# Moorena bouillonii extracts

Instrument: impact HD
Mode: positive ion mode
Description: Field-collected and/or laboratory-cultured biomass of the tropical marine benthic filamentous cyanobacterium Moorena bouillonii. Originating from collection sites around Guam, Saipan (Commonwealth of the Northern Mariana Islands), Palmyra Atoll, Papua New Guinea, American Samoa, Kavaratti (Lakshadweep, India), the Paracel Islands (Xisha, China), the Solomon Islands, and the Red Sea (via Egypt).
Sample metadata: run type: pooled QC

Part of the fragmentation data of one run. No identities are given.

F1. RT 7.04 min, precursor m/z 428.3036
trace	107.0586, 123.0152, 134.0717, 170.0333, 179.0483, 181.0641, 316.1693, 356.2064, 357.2119, 358.2091, 359.2174, 368.2154, 389.2043, 425.2742, 426.2835, 426.3168, 426.3647
minor	168.0357
dominant	428.3025

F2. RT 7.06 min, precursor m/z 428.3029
trace	109.0745, 134.0719, 135.0760, 170.0334, 316.1728, 317.1763, 356.2051, 357.2114, 358.2086, 359.2140, 367.2149, 426.3041
minor	168.0354
dominant	428.3022

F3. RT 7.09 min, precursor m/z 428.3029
trace	135.0762, 169.0385, 170.0334, 316.1750, 356.2055, 357.2133, 358.2069, 359.2092
minor	134.0721, 168.0366
dominant	428.3029

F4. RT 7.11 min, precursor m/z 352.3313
minor	83.0535, 85.0154, 93.0066, 95.0557, 100.0324, 101.0510, 105.0444, 111.0910, 116.0440, 119.0628, 127.0680, 175.1308, 181.9892, 329.3177, 350.2771
major	58.9964, 74.9931, 87.0310, 91.0267, 97.0717, 99.0332
dominant	73.0134

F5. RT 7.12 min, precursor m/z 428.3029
trace	135.0755, 169.0401, 170.0337, 316.1743, 357.2112, 358.2053, 359.2097
minor	134.0719, 168.0364, 356.2060
dominant	428.3030

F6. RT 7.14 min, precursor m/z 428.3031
trace	135.0745, 169.0385, 170.0345, 316.1734, 356.2055, 357.2140, 358.2083, 359.2115, 426.3095
minor	134.0723, 168.0365
dominant	428.3028

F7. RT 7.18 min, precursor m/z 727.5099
trace	159.0941, 173.1340, 185.1147, 255.1086, 269.0893, 291.1458, 393.2240, 475.3291, 641.6133, 647.4154, 686.4459, 724.4915, 724.5323, 724.6661, 725.4147, 725.5729, 725.6703, 725.7712
minor	685.4376, 724.7678, 725.5139
dominant	727.5090

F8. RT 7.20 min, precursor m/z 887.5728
trace	515.2427, 532.2428, 548.2394, 550.2505, 560.2323, 590.2559, 607.2565, 611.2820
minor	531.2373, 549.2468, 559.2292, 593.2657, 608.2625, 610.2743, 869.5618, 870.5641, 887.5699
major	592.2632, 609.2687
dominant	591.2604

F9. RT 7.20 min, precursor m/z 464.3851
trace	293.1978, 295.1413, 299.0504, 300.0502, 320.2278, 360.2629, 361.2665, 393.2894, 394.2889, 405.2151, 407.1987, 461.3648, 462.3163, 462.3709
minor	292.1936, 392.2888, 404.3244, 405.3277, 434.3660
major	432.3573, 433.3625
dominant	464.3855

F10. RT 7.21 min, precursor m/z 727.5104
trace	181.0632, 231.1835, 295.1053, 632.5637, 639.6867, 640.7031, 641.6133, 647.4100, 685.1629, 686.4396, 687.4445, 724.4589, 724.5141, 724.6542, 724.7670, 725.5150, 725.5969, 725.6686, 725.7780
minor	173.1328, 685.4382
dominant	727.5083

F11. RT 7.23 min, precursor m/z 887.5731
trace	532.2419, 548.2393, 550.2491, 560.2360, 590.2474, 607.2569, 611.2791
minor	531.2379, 549.2482, 559.2333, 593.2639, 608.2637, 610.2735, 869.5588, 870.5674, 887.5716
major	592.2632, 609.2702
dominant	591.2599

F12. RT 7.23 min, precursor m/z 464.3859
trace	193.0647, 293.1970, 299.0531, 320.2268, 321.2286, 360.2643, 362.2723, 407.1943, 434.3649, 461.3603, 462.3712
minor	292.1945, 361.2681, 392.2883, 393.2911, 404.3249, 405.3303, 433.3613
dominant	432.3577, 464.3848

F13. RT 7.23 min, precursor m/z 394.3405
trace	135.0767, 139.0881, 193.0663, 263.1125, 308.2237, 322.2474, 323.2530, 335.1442, 336.1843, 391.3221, 392.2283, 392.2785, 392.3188
minor	134.0719
dominant	394.3398

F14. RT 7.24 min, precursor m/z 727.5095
trace	115.0867, 243.1631, 639.6791, 641.6183, 642.6318, 647.4270, 648.5532, 687.4365, 724.5388, 724.5862, 724.6543, 725.4436, 725.6794, 725.7728
minor	173.1332, 685.4397, 686.4440, 724.4625, 724.7696, 725.5149, 725.5973
dominant	727.5091

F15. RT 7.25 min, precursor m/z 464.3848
trace	177.0674, 179.0465, 293.1955, 318.2123, 321.2310, 351.1680, 361.2679, 362.2690, 394.2937, 434.3724, 462.3282, 462.3672
minor	292.1950, 320.2271, 392.2875, 393.2932, 404.3248, 405.3279, 433.3586
dominant	432.3580, 464.3850

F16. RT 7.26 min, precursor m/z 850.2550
minor	149.0240, 167.0367, 225.0300, 281.0378, 284.9957, 297.0738, 300.0518, 341.0074, 357.0591, 360.0206, 361.0187, 372.0949, 373.0857, 429.0817, 430.0848, 445.1131
major	223.0473, 299.0511, 356.0630, 359.0200, 371.0934
dominant	355.0614

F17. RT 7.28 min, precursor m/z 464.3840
trace	123.0165, 193.0635, 221.1006, 295.1034, 320.2298, 354.2630, 362.2725, 393.2943, 406.3333, 434.3664, 461.3741, 462.3199, 462.3651
minor	292.1940, 293.1977, 361.2690, 392.2893, 404.3230, 405.3357
major	433.3601
dominant	432.3566, 464.3843

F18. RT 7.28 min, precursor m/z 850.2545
minor	167.0329, 223.0481, 224.0465, 225.0274, 281.0398, 284.9978, 297.0712, 341.0086, 358.0568, 360.0197, 372.0942, 373.0865, 429.0828, 430.0824, 431.0834, 445.1131
major	299.0513, 356.0620, 357.0607, 359.0210, 371.0945
dominant	355.0621

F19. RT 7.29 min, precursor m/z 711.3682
minor	116.0258, 303.0774, 316.0867, 327.1305, 428.2109, 430.2914, 440.2188, 465.2602, 495.2725, 562.3260, 565.3419, 595.3081, 709.7401
major	202.9953, 427.2093, 464.2643, 494.2660, 564.3444
dominant	426.2014, 463.2604, 563.3383, 711.3674

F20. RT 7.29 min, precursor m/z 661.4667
trace	161.0406, 189.0342, 496.2617, 546.3758, 551.3203, 658.5818, 658.6414, 659.3825
minor	207.0466, 226.0585, 377.1810, 380.3816, 489.3152, 490.3201, 549.3348, 601.4406, 602.4415, 658.5009, 659.5070, 659.6258
major	225.0612
dominant	661.4656

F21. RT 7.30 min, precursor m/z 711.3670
trace	204.0011, 465.2569, 709.5501, 709.7378
minor	202.9953, 303.0808, 327.1317, 428.2103, 430.2790, 440.2179, 495.2710, 562.3284, 564.3412, 565.3383, 595.3071
major	426.2025, 427.2102, 464.2621, 494.2668
dominant	463.2601, 563.3397, 711.3687

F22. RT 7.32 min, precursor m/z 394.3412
trace	121.0361, 135.0795, 149.0014, 179.0458, 209.0612, 223.0768, 323.2472, 335.1760, 392.3223
minor	134.0719, 322.2434, 392.2305
dominant	394.3407

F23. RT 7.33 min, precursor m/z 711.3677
trace	431.2881, 441.2219, 496.2723, 595.3188
minor	327.1288, 345.1252, 428.2122, 430.2776, 440.2164, 465.2649, 495.2700, 562.3278, 565.3407
major	202.9961, 426.2010, 427.2101, 464.2625, 494.2677, 564.3446
dominant	463.2602, 563.3375, 711.3668

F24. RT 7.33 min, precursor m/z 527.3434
trace	105.0438, 109.0370, 123.0149, 181.0637, 197.0582, 251.0726, 270.2296, 415.2154, 416.2187, 455.2439, 456.2508, 457.2576, 458.2460, 469.1978, 488.2501, 489.2555, 524.3491, 524.4212, 525.2665, 525.3719, 525.4471
dominant	527.3429

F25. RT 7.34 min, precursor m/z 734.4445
minor	87.9916, 100.0460, 117.0285, 135.0937, 137.1084, 176.0024, 183.0280, 223.0620, 237.0806, 249.0962, 297.1228, 322.1382, 441.2749, 468.2645, 540.3451, 675.5343, 731.6113, 731.7263, 732.6739
major	148.0017, 179.9774
dominant	116.0258

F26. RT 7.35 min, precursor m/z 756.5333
trace	116.0300, 173.1330, 231.1789, 321.1420, 323.1694, 503.1971, 504.2107, 507.1964, 575.4498, 753.3093, 753.4595, 753.5421, 753.7938, 754.3100, 754.6044, 754.7315, 754.8080
minor	313.0172, 325.1681, 505.2013, 506.2035
dominant	756.5316

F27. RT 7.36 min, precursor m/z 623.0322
trace	269.9248, 291.9258, 352.9354, 353.9466, 395.9620, 411.9754, 478.9799
minor	289.9322, 331.9440, 351.9531, 373.9564, 393.9633, 413.9698, 415.9676, 455.9828, 457.9803, 475.9915, 541.0081
major	477.9849, 558.0157
dominant	540.0042, 623.0311

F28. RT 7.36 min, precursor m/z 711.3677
trace	430.2773, 440.2189
minor	202.9962, 303.0810, 327.1302, 345.1282, 428.2095, 465.2584, 481.2619, 495.2716, 496.2703, 562.3351, 565.3418, 595.3082
major	426.2013, 427.2094, 464.2619, 494.2691, 564.3421
dominant	463.2603, 563.3394, 711.3674

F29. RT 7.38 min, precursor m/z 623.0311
trace	269.9239, 287.9378, 291.9265, 329.9495, 333.9402, 353.9470, 395.9610, 559.0203
minor	289.9330, 331.9448, 351.9514, 393.9644, 413.9713, 415.9661, 455.9830, 457.9794, 475.9894, 541.0084
major	477.9846, 558.0153
dominant	540.0053, 623.0319

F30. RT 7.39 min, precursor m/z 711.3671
trace	283.2303, 709.5776
minor	116.0255, 316.0857, 327.1293, 345.1343, 428.2117, 430.2856, 440.2174, 465.2719, 495.2715, 562.3340, 565.3424
major	202.9964, 427.2091, 464.2655, 494.2659, 564.3450
dominant	426.2023, 463.2604, 563.3390, 711.3689

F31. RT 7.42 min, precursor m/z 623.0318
trace	269.9265, 329.9494, 395.9624, 457.9766, 478.9842
minor	289.9329, 331.9445, 351.9517, 393.9645, 413.9709, 415.9668, 455.9833, 475.9900, 541.0062
major	477.9850, 558.0162
dominant	540.0045, 623.0317

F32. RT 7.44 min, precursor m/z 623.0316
trace	291.9271, 333.9412, 373.9568
minor	289.9308, 331.9441, 351.9511, 353.9488, 393.9645, 413.9720, 415.9670, 455.9828, 457.9808, 475.9904, 541.0069
major	477.9860, 558.0151
dominant	540.0044, 623.0317

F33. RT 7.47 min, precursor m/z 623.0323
trace	329.9482, 333.9386, 395.9597, 478.9836
minor	289.9323, 331.9443, 351.9521, 393.9644, 413.9713, 415.9668, 455.9829, 457.9806, 475.9876, 541.0078
major	477.9865, 558.0154
dominant	540.0042, 623.0320

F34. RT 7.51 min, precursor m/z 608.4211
trace	123.0162, 140.0237, 163.0518, 188.0160, 193.1059, 235.0804, 283.2559, 325.1120, 339.1295, 370.3656, 383.1938, 605.3630, 605.4393, 606.4963, 606.5751
dominant	608.4204

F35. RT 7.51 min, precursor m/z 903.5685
trace	521.2605, 608.2528, 887.5686
minor	503.2410, 504.2465, 537.2475, 539.2587, 566.2471, 581.2784, 606.2469, 607.2550, 624.2639, 627.2306, 627.2673, 631.2541, 885.5535, 886.5613
major	538.2560, 565.2439, 626.2706
dominant	625.2672, 903.5689

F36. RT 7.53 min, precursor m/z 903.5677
trace	567.2100, 606.2479
minor	503.2394, 504.2432, 521.2567, 537.2478, 539.2576, 566.2463, 581.2802, 582.2831, 607.2510, 608.2535, 624.2624, 627.2621, 631.2488, 885.5549, 886.5584
major	538.2538, 565.2461, 626.2679
dominant	625.2670, 903.5643

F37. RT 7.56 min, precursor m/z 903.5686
trace	540.2641, 606.2368
minor	503.2474, 521.2510, 537.2438, 539.2531, 566.2493, 581.2757, 582.2756, 608.2590, 624.2588, 627.2640, 631.2556, 886.5587, 887.5627
major	538.2541, 565.2441, 607.2521, 626.2697, 885.5552
dominant	625.2642, 903.5683

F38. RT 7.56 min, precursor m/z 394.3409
trace	135.0754, 163.0507, 177.0753, 205.0640, 209.0612, 284.2804, 322.2436, 340.3503, 392.2302
minor	130.1348, 134.0720, 323.2499, 392.3232
dominant	394.3406

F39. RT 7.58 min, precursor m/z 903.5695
trace	504.2467
minor	503.2436, 521.2529, 537.2497, 539.2585, 555.2307, 565.2422, 566.2501, 581.2732, 582.2768, 607.2568, 608.2581, 624.2625, 627.2617, 631.2527, 886.5624, 887.5681
major	538.2539, 626.2657, 885.5561
dominant	625.2672, 903.5681

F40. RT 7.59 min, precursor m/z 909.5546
trace	566.2482, 569.2496, 588.2656, 626.2722, 627.2706
minor	538.2269, 555.2366, 556.2318, 581.2150, 582.2142, 587.2635, 613.2415, 614.2433, 627.2331, 628.2708, 633.2514, 905.5833, 906.5843
major	537.2250, 632.2559
dominant	631.2524, 909.5563

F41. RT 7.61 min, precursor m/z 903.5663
trace	582.2747, 587.2737
minor	503.2448, 521.2458, 537.2521, 539.2531, 555.2329, 566.2472, 581.2750, 607.2507, 608.2563, 624.2641, 627.2713, 631.2525, 886.5615, 887.5671
major	538.2540, 565.2435, 626.2710, 885.5573
dominant	625.2657, 903.5694

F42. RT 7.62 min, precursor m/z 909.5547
trace	511.2468, 569.2560, 615.2552, 906.5825, 907.5457
minor	537.2283, 538.2306, 540.2607, 555.2365, 556.2426, 581.2173, 582.2169, 587.2610, 588.2649, 614.2434, 627.2703, 633.2579, 905.5720
major	613.2425, 632.2552
dominant	631.2542, 909.5561

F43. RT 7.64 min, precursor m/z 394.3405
trace	135.0779, 179.0491, 193.0665, 209.0602, 237.0947, 249.1010, 263.1121, 275.1508, 322.2444, 323.2512, 335.1717, 335.2113
minor	134.0723, 392.2301, 392.3224
dominant	394.3404

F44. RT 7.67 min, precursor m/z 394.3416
trace	209.0613, 223.0795, 249.0903, 251.0759, 290.2326, 293.1593, 322.2419, 323.2514, 324.2555, 335.1766, 336.1692
minor	134.0709, 167.9725, 392.3230
dominant	394.3401

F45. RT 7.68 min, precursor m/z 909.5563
trace	511.2450, 557.2477, 569.2448, 583.2237, 626.2661, 906.5541
minor	538.2274, 555.2338, 556.2360, 581.2131, 582.2183, 588.2634, 613.2463, 614.2409, 627.2682, 633.2628, 905.5727
major	537.2238, 587.2606, 632.2523
dominant	631.2543, 909.5546

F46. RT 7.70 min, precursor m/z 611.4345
trace	179.0494, 197.0594, 291.1301, 293.1252, 294.1228, 309.1596, 541.3403, 571.4571, 608.4379, 609.5162
minor	237.0962, 387.1792, 406.2468, 501.3123, 539.3389, 540.3426, 608.4982, 609.3464, 609.4243
major	500.3116, 611.4386
dominant	499.3077

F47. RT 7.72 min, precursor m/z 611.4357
trace	123.0149, 197.0598, 279.1104, 283.2525, 292.1924, 388.1866, 406.2469, 427.2213, 541.3475, 608.4957, 609.4232
minor	294.1175, 387.1795, 501.3160, 539.3403, 540.3433, 609.3425, 609.4903
major	500.3113, 611.4360
dominant	499.3058

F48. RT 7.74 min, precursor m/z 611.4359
trace	123.0140, 137.0333, 237.0968, 336.1645, 388.1814, 407.2476, 571.4644, 608.4966, 609.5089
minor	294.1164, 387.1796, 406.2473, 501.3177, 539.3384, 540.3428, 609.3416, 609.4146
major	500.3100, 611.4357
dominant	499.3071

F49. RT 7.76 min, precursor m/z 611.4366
trace	123.0158, 181.0614, 209.0618, 235.1159, 237.0951, 295.1242, 299.0512, 428.2126, 609.4138
minor	283.2487, 294.1169, 355.0606, 387.1793, 388.1803, 406.2553, 427.2147, 501.3211, 539.3411, 609.3335
major	500.3105, 611.4348
dominant	499.3085

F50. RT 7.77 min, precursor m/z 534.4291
trace	193.0627, 367.2288, 422.3387, 466.3523, 531.3846, 531.4254
minor	123.0158, 366.2339, 394.3448, 407.2766, 408.2746, 450.3364, 465.3510, 479.3655, 480.3638, 532.4456, 532.5477
major	406.2680, 477.3548
dominant	464.3495, 478.3640, 534.4287

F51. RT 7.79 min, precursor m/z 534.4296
trace	123.0158, 282.2079, 381.7967, 408.2840, 451.3374
minor	197.0603, 366.2330, 367.2364, 394.3430, 407.2722, 436.3169, 450.3327, 491.3720, 531.3959, 532.4382
major	406.2691, 465.3540, 479.3692
dominant	464.3483, 477.3566, 478.3635, 534.4276

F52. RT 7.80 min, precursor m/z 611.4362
trace	209.0598, 237.0960, 281.0410, 284.9995, 294.1183, 299.0500, 357.0563, 406.2526, 427.2109
minor	239.0795, 355.0624, 356.0628, 387.1799, 388.1830, 501.3154, 539.3395, 609.3390, 609.4308, 609.5162
major	500.3122, 611.4399
dominant	499.3079

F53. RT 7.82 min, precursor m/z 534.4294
minor	318.7836, 366.2321, 367.2397, 394.3379, 407.2779, 408.2787, 420.2862, 450.3326, 463.3441, 466.3520, 491.3737, 531.3412, 531.3907, 532.4440, 532.5453
major	406.2684, 465.3518, 479.3686
dominant	464.3465, 477.3566, 478.3635, 534.4287

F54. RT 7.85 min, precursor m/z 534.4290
trace	426.7925, 466.3584, 532.4541
minor	366.2333, 407.2774, 408.2798, 419.3107, 436.3126, 450.3347, 451.3407, 480.3710, 491.3757, 531.3875, 532.3441, 532.3899
major	406.2678, 464.3488, 465.3513, 479.3670
dominant	477.3564, 478.3626, 534.4285

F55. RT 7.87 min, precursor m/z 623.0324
trace	329.9523
minor	125.9650, 289.9321, 331.9456, 333.9421, 351.9507, 353.9499, 393.9637, 395.9591, 413.9724, 415.9684, 455.9814, 457.9803, 475.9904, 541.0054, 555.3264
major	477.9861, 554.3225, 558.0146
dominant	540.0039, 553.3194, 623.0313

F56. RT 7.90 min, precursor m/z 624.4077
trace	331.9450, 393.9637, 455.9827, 475.9915, 558.0164
minor	477.9856, 540.0040, 553.3201, 554.3228, 624.4070
dominant	622.0283

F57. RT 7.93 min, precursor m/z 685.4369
dominant	685.4367

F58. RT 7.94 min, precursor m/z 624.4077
trace	393.9655, 455.9852, 475.9903, 477.9864, 558.0148
minor	540.0043, 553.3199, 554.3232, 624.4069
dominant	622.0285

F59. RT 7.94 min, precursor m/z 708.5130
trace	123.0152, 251.1070, 609.3905, 688.4833, 705.3866, 705.4599, 705.5181, 706.3738, 706.5146, 708.5099
minor	439.1958, 496.2652, 497.2751, 553.3339, 665.4631
major	552.3292, 608.3918, 664.4601
dominant	495.2635, 551.3278, 607.3913, 663.4544

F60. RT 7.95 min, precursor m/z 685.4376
dominant	685.4370

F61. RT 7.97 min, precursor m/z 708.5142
trace	181.0658, 440.2016, 687.4778, 705.5374
minor	439.1983, 497.2734, 553.3293, 609.4005, 665.4650
major	496.2677, 552.3311, 608.3962, 664.4580
dominant	495.2634, 551.3267, 607.3917, 663.4551

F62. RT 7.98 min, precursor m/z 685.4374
dominant	685.4366

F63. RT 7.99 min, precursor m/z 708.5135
trace	383.1354, 440.1968, 497.2724, 687.4741, 708.5202
minor	439.1991, 553.3271, 609.3961, 665.4596
major	496.2672, 552.3330, 608.3951, 664.4581
dominant	495.2642, 551.3274, 607.3910, 663.4536
